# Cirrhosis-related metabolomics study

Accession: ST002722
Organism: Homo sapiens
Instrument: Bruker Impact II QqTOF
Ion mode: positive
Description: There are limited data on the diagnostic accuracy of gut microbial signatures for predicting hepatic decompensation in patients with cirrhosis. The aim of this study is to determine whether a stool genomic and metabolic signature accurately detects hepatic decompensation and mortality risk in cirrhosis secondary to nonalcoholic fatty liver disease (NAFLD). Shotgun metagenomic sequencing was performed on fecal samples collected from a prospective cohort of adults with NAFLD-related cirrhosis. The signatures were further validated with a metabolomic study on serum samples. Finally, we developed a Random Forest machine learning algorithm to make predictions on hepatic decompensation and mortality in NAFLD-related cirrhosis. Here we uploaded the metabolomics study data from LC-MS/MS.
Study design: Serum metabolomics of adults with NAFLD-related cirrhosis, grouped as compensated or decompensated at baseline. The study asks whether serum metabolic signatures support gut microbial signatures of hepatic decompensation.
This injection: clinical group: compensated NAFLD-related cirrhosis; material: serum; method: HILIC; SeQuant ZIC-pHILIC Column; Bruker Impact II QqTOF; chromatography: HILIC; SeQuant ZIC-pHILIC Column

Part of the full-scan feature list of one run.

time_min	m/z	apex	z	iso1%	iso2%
13.04	132.103	4.9e2	-	-	-
13.06	200.042	6.9e2	-	-	-
13.09	171.097	1.4e3	-	-	-
13.11	81.031	6.2e2	-	-	-
13.11	159.051	5.7e2	-	-	-
13.11	86.096	5.2e2	-	-	-
13.11	102.129	5.0e2	-	-	-
13.14	733.331	6.7e2	-	-	-
13.15	311.198	4.7e2	-	-	-
13.16	132.103	6.1e2	-	-	-
13.19	247.212	4.8e2	-	-	-
13.21	119.091	5.4e2	-	-	-
13.24	733.341	6.2e2	-	-	-
13.27	102.128	5.6e2	-	-	-
13.28	116.072	4.9e2	-	-	-
13.34	247.210	5.6e2	-	-	-
13.38	132.103	5.5e2	-	-	-
13.39	357.249	4.3e2	-	-	-
13.43	157.081	1.9e3	-	-	-
13.47	179.130	5.9e2	-	-	-
13.47	311.201	5.9e2	-	-	-
13.49	162.114	5.8e2	-	-	-
13.52	158.998	5.1e2	-	-	-
13.53	159.052	6.7e2	-	-	-
13.53	81.031	5.0e2	-	-	-
13.64	132.103	7.7e2	-	-	-
13.64	175.029	4.5e2	-	-	-
13.66	311.201	5.6e2	-	-	-
13.66	116.071	6.6e2	-	-	-
13.67	200.042	8.8e2	-	-	-
13.68	126.056	5.3e2	-	-	-
13.72	733.331	8.1e2	-	-	-
13.73	171.096	6.7e2	-	-	-
13.73	119.090	5.7e2	-	-	-
13.77	157.018	1.0e3	-	-	-
13.78	121.073	3.9e2	-	-	-
13.81	132.103	6.4e2	-	-	-
13.83	81.032	7.6e2	-	-	-
13.89	733.833	5.1e2	-	-	-
13.90	159.052	5.8e2	-	-	-
